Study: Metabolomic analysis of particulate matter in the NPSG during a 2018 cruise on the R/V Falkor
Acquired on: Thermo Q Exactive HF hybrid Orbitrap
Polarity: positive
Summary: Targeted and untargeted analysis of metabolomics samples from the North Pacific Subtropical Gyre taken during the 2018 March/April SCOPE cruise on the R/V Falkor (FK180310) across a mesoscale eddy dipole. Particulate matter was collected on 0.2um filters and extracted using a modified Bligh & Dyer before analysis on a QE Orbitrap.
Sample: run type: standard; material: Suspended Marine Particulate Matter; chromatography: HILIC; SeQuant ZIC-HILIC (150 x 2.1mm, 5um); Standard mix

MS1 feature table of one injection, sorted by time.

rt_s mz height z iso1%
978 107.050 3.1e4 - -
978 151.123 2.7e4 - -
978 184.105 2.6e4 - -
980 157.122 3.7e4 - -
980 302.160 3.4e4 - -
980 302.196 2.9e4 - -
981 85.077 6.2e4 - -
981 117.989 3.8e4 - -
981 169.134 3.2e4 - -
981 128.082 2.8e4 - -
982 140.082 5.8e4 - -
982 603.894 3.0e4 - -
982 267.977 2.8e4 - -
982 225.149 3.2e4 - -
982 106.038 3.1e4 - -
982 306.155 2.8e4 - -
983 105.034 3.2e4 - -
983 353.981 3.0e4 - -
983 229.107 2.7e4 - -
984 216.123 2.8e4 - -
984 92.071 2.4e4 - -
986 290.269 4.7e4 - -
986 123.111 3.5e4 - -
986 320.171 2.8e4 - -
987 73.065 3.2e4 - -
988 95.050 8.1e4 - -
988 172.097 3.7e4 - -
988 253.180 3.2e4 - -
988 143.040 2.9e4 - -
989 273.133 3.3e4 - -
989 98.097 3.3e4 - -
989 140.067 2.4e4 - -
990 183.033 3.4e4 - -
990 178.986 3.0e4 - -
990 122.547 2.8e4 - -
990 187.144 2.7e4 - -
991 454.961 4.6e4 - -
991 137.984 3.7e4 - -
991 247.167 3.4e4 - -
991 108.081 3.3e4 - -
991 151.097 3.0e4 - -
991 119.126 3.0e4 - -
991 202.108 2.9e4 - -
991 126.091 2.7e4 - -
991 207.018 2.4e4 - -
992 222.149 3.2e4 - -
992 147.102 3.0e4 - -
992 123.394 3.0e4 - -
993 95.049 8.9e4 - -
993 542.940 3.4e4 - -
993 183.036 2.9e4 - -
993 251.128 2.8e4 - -
993 98.069 2.6e4 - -
993 131.082 2.4e4 - -
993 649.883 3.3e4 - -
993 210.113 2.9e4 - -
993 227.201 2.8e4 - -
993 99.092 2.7e4 - -
993 149.082 2.5e4 - -
994 352.197 3.2e4 - -
994 220.118 3.0e4 - -
995 138.028 5.6e4 - -
995 105.066 3.6e4 - -
995 105.034 3.1e4 - -
995 201.021 2.6e4 - -
996 145.028 3.5e4 - -
997 93.041 3.0e4 - -
997 90.056 3.0e4 - -
997 133.097 2.5e4 - -
998 398.968 4.1e4 - -
998 115.123 3.9e4 - -
998 177.091 3.7e4 - -
998 112.084 3.3e4 - -
998 267.977 3.1e4 - -
998 202.108 2.5e4 - -
1000 376.233 4.1e4 - -
1000 496.918 3.2e4 - -
1001 165.064 7.8e4 - -
1001 174.113 4.2e4 - -
1001 178.123 3.9e4 - -
1001 119.126 3.4e4 - -
1001 302.160 3.1e4 - -
1001 239.164 3.1e4 - -
1001 84.045 2.8e4 - -
1002 137.060 4.0e4 - -
1002 341.196 3.0e4 - -
1003 128.107 3.7e4 - -
1003 83.050 3.5e4 - -
1003 649.883 3.2e4 - -
1003 147.117 3.0e4 - -
1003 232.191 2.7e4 - -
1004 542.940 3.6e4 - -
1004 227.264 3.1e4 - -
1004 140.107 2.7e4 - -
1004 290.196 2.5e4 - -
1004 648.886 3.4e4 - -
1004 139.087 3.4e4 - -
1004 167.093 3.3e4 - -
1004 149.133 3.0e4 - -
1005 147.102 4.8e4 - -
